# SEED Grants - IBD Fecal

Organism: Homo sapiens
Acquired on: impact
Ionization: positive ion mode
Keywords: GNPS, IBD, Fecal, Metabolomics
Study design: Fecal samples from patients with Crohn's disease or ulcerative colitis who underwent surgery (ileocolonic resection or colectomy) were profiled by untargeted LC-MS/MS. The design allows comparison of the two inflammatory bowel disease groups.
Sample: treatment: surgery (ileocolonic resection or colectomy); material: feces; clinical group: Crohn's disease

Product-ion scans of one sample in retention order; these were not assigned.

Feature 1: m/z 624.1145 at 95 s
# +, up to 10%
477.989 / 558.017 / 455.988 / 475.994 / 393.972 / 415.973 / 413.978 / 385.072 / 541.010
# ++, 10 to 30%
540.007
# ++++, over 70%
622.029

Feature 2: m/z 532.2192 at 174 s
# +, up to 10%
325.106 / 342.110 / 532.217 / 231.067 / 293.085 / 297.113 / 475.151 / 215.139 / 276.099 / 265.086 / 458.119 / 143.036 / 282.094 / 414.130 / 120.081
# ++, 10 to 30%
275.090
# +++, 30 to 70%
474.150
# ++++, over 70%
473.146

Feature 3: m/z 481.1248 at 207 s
# +, up to 10%
446.113 / 464.131 / 428.096 / 120.081 / 445.066
# ++, 10 to 30%
427.095
# +++, 30 to 70%
463.131 / 445.120
# ++++, over 70%
444.119 / 462.129

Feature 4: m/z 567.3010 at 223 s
# +, up to 10%
548.136 / 565.295 / 395.094 / 250.075 / 564.158 / 305.156 / 549.125 / 530.135
# ++, 10 to 30%
564.794
# +++, 30 to 70%
564.292
# ++++, over 70%
567.299

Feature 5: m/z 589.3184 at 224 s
# +, up to 10%
558.012 / 133.086 / 201.124 / 564.285 / 177.113 / 89.059
# ++, 10 to 30%
586.807 / 587.306
# +++, 30 to 70%
586.304
# ++++, over 70%
589.313

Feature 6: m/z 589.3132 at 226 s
# +, up to 10%
587.804 / 558.019 / 587.310 / 133.089 / 89.061 / 393.216 / 305.154
# ++, 10 to 30%
586.305 / 586.798
# ++++, over 70%
589.312

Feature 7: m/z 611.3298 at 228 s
# +, up to 10%
133.088 / 137.059 / 437.242 / 586.300 / 586.809 / 393.213 / 609.820 / 349.181
# ++, 10 to 30%
608.315 / 609.318 / 608.817
# ++++, over 70%
611.326

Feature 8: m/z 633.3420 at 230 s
# +, up to 10%
631.329 / 437.240 / 556.129 / 574.139 / 421.104 / 349.187 / 89.060 / 343.164 / 305.156
# ++, 10 to 30%
630.828
# +++, 30 to 70%
630.328
# ++++, over 70%
633.338

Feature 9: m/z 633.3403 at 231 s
# +, up to 10%
133.086 / 177.113 / 481.266 / 556.144
# ++, 10 to 30%
630.328 / 630.833 / 89.061 / 631.334
# ++++, over 70%
633.338

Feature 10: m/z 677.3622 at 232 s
# +, up to 10%
675.360 / 89.060 / 440.057
# ++, 10 to 30%
674.850
# +++, 30 to 70%
674.357
# ++++, over 70%
677.361

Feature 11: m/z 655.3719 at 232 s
# +, up to 10%
133.085 / 653.846 / 630.835 / 155.069
# +++, 30 to 70%
652.843 / 653.347
# ++++, over 70%
652.344

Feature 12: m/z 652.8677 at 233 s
# +++, 30 to 70%
111.047 / 144.078
# ++++, over 70%
393.210 / 89.060 / 133.088 / 437.243

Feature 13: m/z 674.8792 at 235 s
# +++, 30 to 70%
652.849 / 133.089 / 437.241 / 481.270 / 349.187
# ++++, over 70%
89.061 / 239.155

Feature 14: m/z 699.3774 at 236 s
# +, up to 10%
697.370 / 133.086 / 697.870 / 622.026 / 437.234 / 89.062 / 177.113 / 481.259
# ++, 10 to 30%
696.367 / 696.867
# ++++, over 70%
699.376

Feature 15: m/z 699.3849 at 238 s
# +, up to 10%
622.034 / 697.372
# ++, 10 to 30%
696.872 / 696.368
# +++, 30 to 70%
133.087
# ++++, over 70%
699.378

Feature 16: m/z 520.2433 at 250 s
# +, up to 10%
283.148 / 180.102 / 196.077 / 294.110 / 210.092 / 183.069
# ++, 10 to 30%
424.193 / 222.095 / 240.125
# ++++, over 70%
423.193

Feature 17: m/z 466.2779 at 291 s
# +, up to 10%
463.212 / 236.125 / 308.151 / 290.141 / 224.106 / 218.119 / 272.131 / 197.114 / 117.073 / 464.215 / 195.118 / 254.152
# ++, 10 to 30%
253.143 / 196.114
# ++++, over 70%
252.140

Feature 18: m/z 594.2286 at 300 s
# ++, 10 to 30%
441.236 / 292.147 / 466.209 / 489.149 / 457.223 / 426.229 / 527.157 / 266.098 / 482.201 / 422.210 / 537.223 / 561.250 / 380.168 / 579.277
# +++, 30 to 70%
456.221 / 488.187 / 535.236
# ++++, over 70%
440.226

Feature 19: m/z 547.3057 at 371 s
# +, up to 10%
530.253 / 522.287 / 236.093 / 520.793 / 521.297 / 215.180 / 504.283 / 149.134 / 121.101 / 211.151 / 203.174
# ++, 10 to 30%
339.268 / 493.314 / 533.306 / 520.285 / 321.260
# +++, 30 to 70%
492.313
# ++++, over 70%
532.305

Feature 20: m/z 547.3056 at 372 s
# +, up to 10%
149.132 / 514.300 / 229.162 / 236.092 / 121.101 / 135.119 / 529.287 / 522.288 / 504.276 / 530.259 / 187.148
# ++, 10 to 30%
339.269 / 533.308 / 493.320
# +++, 30 to 70%
492.309
# ++++, over 70%
532.303

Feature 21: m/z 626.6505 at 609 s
# +, up to 10%
478.991 / 542.010 / 190.903 / 622.028 / 559.021 / 415.970 / 477.991 / 560.021 / 416.977 / 284.813 / 413.978 / 477.002 / 458.980 / 394.972
# ++, 10 to 30%
541.010 / 625.037
# +++, 30 to 70%
624.034
# ++++, over 70%
623.031

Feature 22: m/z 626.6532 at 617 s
# +, up to 10%
625.046 / 477.005 / 190.901 / 478.992 / 559.020 / 622.035 / 477.994 / 456.994 / 542.019 / 394.971 / 415.974 / 393.976 / 560.018 / 352.956 / 416.972
# ++, 10 to 30%
541.012
# ++++, over 70%
623.032 / 624.035

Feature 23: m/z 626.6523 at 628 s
# +, up to 10%
190.903 / 478.995 / 622.027 / 625.040 / 456.991 / 542.014 / 559.018 / 540.011 / 477.003 / 413.981 / 477.997 / 560.017 / 290.830 / 455.986 / 289.939
# ++, 10 to 30%
541.010
# +++, 30 to 70%
624.035
# ++++, over 70%
623.031

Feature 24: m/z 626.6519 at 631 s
# +, up to 10%
190.901 / 478.996 / 477.984 / 622.028 / 542.013 / 415.971 / 331.953 / 540.003 / 393.975 / 456.988 / 414.982 / 559.024 / 289.941 / 413.981
# ++, 10 to 30%
541.009 / 625.035
# ++++, over 70%
623.032 / 624.033
